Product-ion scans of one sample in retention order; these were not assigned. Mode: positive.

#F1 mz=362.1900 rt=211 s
mz,intensity
228.1855,20
362.1905,100

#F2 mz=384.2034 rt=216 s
mz,intensity
384.2043,100

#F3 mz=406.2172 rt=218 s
mz,intensity
193.0867,2
233.0685,2
403.2057,3
403.7101,5
406.2161,100

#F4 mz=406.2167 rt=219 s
mz,intensity
103.0516,6
406.2148,100

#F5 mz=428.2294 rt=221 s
mz,intensity
125.0964,2
133.0844,2
136.0727,1
145.0152,1
174.0719,2
233.0652,2
321.1180,1
425.2210,2
425.7213,3
428.2304,100

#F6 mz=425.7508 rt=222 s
mz,intensity
133.0859,100

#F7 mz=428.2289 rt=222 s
mz,intensity
107.0496,6
232.0697,17
233.0738,9
237.1294,6
428.2296,100

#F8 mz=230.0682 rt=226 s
mz,intensity
77.0371,7
93.0027,1
100.9903,5
104.9829,2
105.0315,64
106.0366,7
116.9989,7
145.0163,8
145.0865,3
147.9820,14
149.0574,23
150.0616,3
160.1119,2
160.9891,100
161.9895,5
163.0242,2
164.9831,1
165.9914,7
179.0004,54
179.9691,3
180.0028,2
184.0012,5
197.0113,20
198.0134,2
215.0194,2

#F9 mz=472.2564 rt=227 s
mz,intensity
89.0570,2
133.0822,2
149.0599,2
160.0410,1
179.0018,1
233.0751,5
261.1134,2
262.1239,2
263.1252,10
264.1261,2
469.2463,4
469.7455,2
472.2563,100

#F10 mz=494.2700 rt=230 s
mz,intensity
89.0579,4
133.0823,4
149.0542,2
149.0953,2
381.1855,2
491.2498,3
494.2686,100

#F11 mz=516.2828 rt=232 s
mz,intensity
89.0585,2
133.0853,2
144.0749,1
166.0894,1
513.2750,3
513.7719,1
514.2717,1
516.2820,100

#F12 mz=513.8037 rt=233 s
mz,intensity
133.0849,75
177.1110,100
233.0839,64

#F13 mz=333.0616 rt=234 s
mz,intensity
149.0566,4
333.0599,100

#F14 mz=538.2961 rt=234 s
mz,intensity
89.0585,3
144.0736,1
233.0769,2
333.0621,7
337.1020,1
349.0312,1
355.0456,2
356.0446,1
535.2890,3
535.7819,1
536.2877,1
538.2958,100

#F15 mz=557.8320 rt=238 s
mz,intensity
80.0539,17
87.0421,43
89.0583,58
102.0687,16
124.0792,35
133.0847,100
177.1113,21

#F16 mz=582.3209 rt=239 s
mz,intensity
166.0908,1
558.0099,1
579.3071,1
582.3217,100

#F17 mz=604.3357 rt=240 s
mz,intensity
133.0791,1
144.0741,1
166.0864,1
601.3219,2
602.3102,1
604.3348,100

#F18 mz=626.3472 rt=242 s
mz,intensity
125.9899,1
221.1360,1
245.9366,1
269.9334,1
290.0047,1
290.9291,1
331.9494,2
332.9510,1
351.9562,1
393.9700,2
394.9663,1
413.9789,2
414.9721,1
415.9742,1
416.9790,2
455.9858,1
456.9875,2
475.9958,2
476.9971,2
477.9888,2
478.9885,4
479.9895,2
540.0061,2
541.0077,12
542.0121,3
559.0140,3
560.0249,2
622.0264,3
623.0313,90
623.8470,2
624.0342,25
626.3490,100

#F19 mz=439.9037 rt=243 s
mz,intensity
233.0745,60
437.2466,100
437.8999,37
438.2345,62
439.9008,81

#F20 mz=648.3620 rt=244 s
mz,intensity
144.0744,2
337.1038,11
645.3497,2
648.3621,100

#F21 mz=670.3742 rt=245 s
mz,intensity
133.0862,2
622.0264,3
667.3669,2
670.3741,100

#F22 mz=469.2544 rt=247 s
mz,intensity
233.0628,14
290.1690,10
467.2505,30
469.2536,100

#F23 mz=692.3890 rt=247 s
mz,intensity
622.0277,3
689.3862,3
692.3885,100

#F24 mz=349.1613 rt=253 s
mz,intensity
140.0765,12
182.1269,59
261.1126,10
271.1386,13
333.2038,15
349.1593,100

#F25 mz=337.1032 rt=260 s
mz,intensity
335.1807,100
337.1053,8

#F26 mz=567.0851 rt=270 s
mz,intensity
73.0279,2
89.0590,2
105.0327,2
124.0768,1
133.0837,2
160.9918,2
163.0713,2
249.1000,1
258.1003,12
259.1015,2
261.1088,100
262.1117,16
263.1154,2
277.0711,1
293.0457,3
295.0799,2
311.0534,2
323.0799,2
329.0197,2
399.1086,4
400.1147,1
565.3723,2

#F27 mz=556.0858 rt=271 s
mz,intensity
160.9893,19
179.0014,12
197.0105,4
261.1068,100
262.1113,14
277.0738,17
278.0759,4
295.0854,30
313.0896,5
315.0451,14
315.0945,4
316.0509,4
321.1605,4
323.0776,20
333.0576,8
334.0755,3
335.0511,3
341.0878,5

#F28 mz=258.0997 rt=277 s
mz,intensity
105.0314,32
160.9890,100
173.0491,11
178.9990,45
197.0151,20

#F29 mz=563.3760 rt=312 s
mz,intensity
337.1041,2
385.3126,1
561.3407,3
563.3755,100

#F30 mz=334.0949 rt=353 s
mz,intensity
77.0373,3
105.0318,75
106.0354,6
147.9819,1
149.0578,100
150.0614,10
151.0635,2
160.9892,59
161.9924,4
164.9820,2
179.0000,27
180.0033,2
187.0053,1
197.0109,11
215.0203,3
223.0253,1
249.0421,8
267.0529,5
285.0630,1
327.0512,2

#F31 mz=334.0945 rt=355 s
mz,intensity
77.0371,3
105.0318,85
106.0349,6
147.9823,2
149.0577,100
150.0610,10
160.9889,58
161.9923,5
164.9821,1
165.9900,1
178.9995,30
180.0029,2
197.0102,11
215.0207,3
249.0413,7
267.0527,4
327.0506,2

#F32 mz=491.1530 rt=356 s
mz,intensity
105.0318,68
106.0352,5
149.0578,95
150.0612,11
160.9898,23
161.9937,2
178.9997,12
180.0044,1
184.0714,4
197.0106,5
205.0146,1
215.0196,2
249.0419,16
250.0455,2
267.0536,10
268.0592,2
273.0769,4
283.0265,1
285.0626,3
327.0525,4
334.0944,100
335.0968,10
336.0934,3
345.0610,3
353.0697,5
371.0788,27
372.0836,5
373.0824,1
389.0877,4
390.0891,1
475.1056,62
476.1096,18
477.1092,3
479.0983,2

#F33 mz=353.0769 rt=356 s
mz,intensity
105.0316,48
106.0347,5
145.0161,7
149.0575,100
150.0618,19
160.9885,15
178.9996,17
249.0449,8
293.0793,4
337.2020,4
338.2040,4
351.1197,5

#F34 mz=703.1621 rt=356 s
mz,intensity
149.0590,11
160.9918,2
179.0071,3
197.0068,3
249.0427,10
267.0522,10
285.0610,7
337.1049,5
339.2441,3
355.2164,4
371.0807,2
373.2239,6
381.1297,3
387.1779,3
389.0449,100
390.0485,30
391.0421,35
391.2512,3
392.0508,5
399.0731,4
407.0563,59
408.0587,16
409.0536,23
410.0579,3
701.3737,3

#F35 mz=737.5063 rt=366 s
mz,intensity
644.0222,1
675.3021,1
735.3278,2
737.5020,100

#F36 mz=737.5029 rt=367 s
mz,intensity
337.1007,2
438.1847,2
644.0105,2
734.3201,2
735.4865,2
737.5043,100

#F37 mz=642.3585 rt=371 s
mz,intensity
89.0592,5
188.0917,11
220.0372,10
286.0689,5
337.1078,5
339.2879,100
340.2890,24
341.2968,5
639.3689,11
639.8737,14
640.1586,5

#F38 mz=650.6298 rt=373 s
mz,intensity
177.1088,5
337.1031,100
338.1074,18
617.3516,5
650.6243,28

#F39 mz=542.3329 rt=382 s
mz,intensity
86.0917,3
104.1047,2
109.0976,6
111.1159,3
121.0973,3
135.1161,3
146.9796,100
149.1310,4
164.9913,3
184.0714,11
207.9969,9
240.0969,5
265.2488,4
339.2361,3
339.2863,68
340.2893,14
361.2735,4
441.2414,3
459.2485,11
485.2618,70
486.2634,13
487.2713,3
539.1860,7
540.1968,3
542.3351,26

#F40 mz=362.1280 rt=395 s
mz,intensity
77.0370,3
105.0323,100
106.0353,9
160.9898,35
161.9932,3
163.0742,51
164.0775,5
165.0783,1
179.0004,17
180.0043,1
197.0102,7
215.0249,2
219.0329,2
222.9753,1
237.0455,1
243.0975,8
323.0586,2
341.0688,2
359.0797,3

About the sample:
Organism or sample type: Homo sapiens
Acquired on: maXis
Treatment: before probiotic supplement
Method: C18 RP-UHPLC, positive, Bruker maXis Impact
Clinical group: pregnant
Material: vaginal swab
Data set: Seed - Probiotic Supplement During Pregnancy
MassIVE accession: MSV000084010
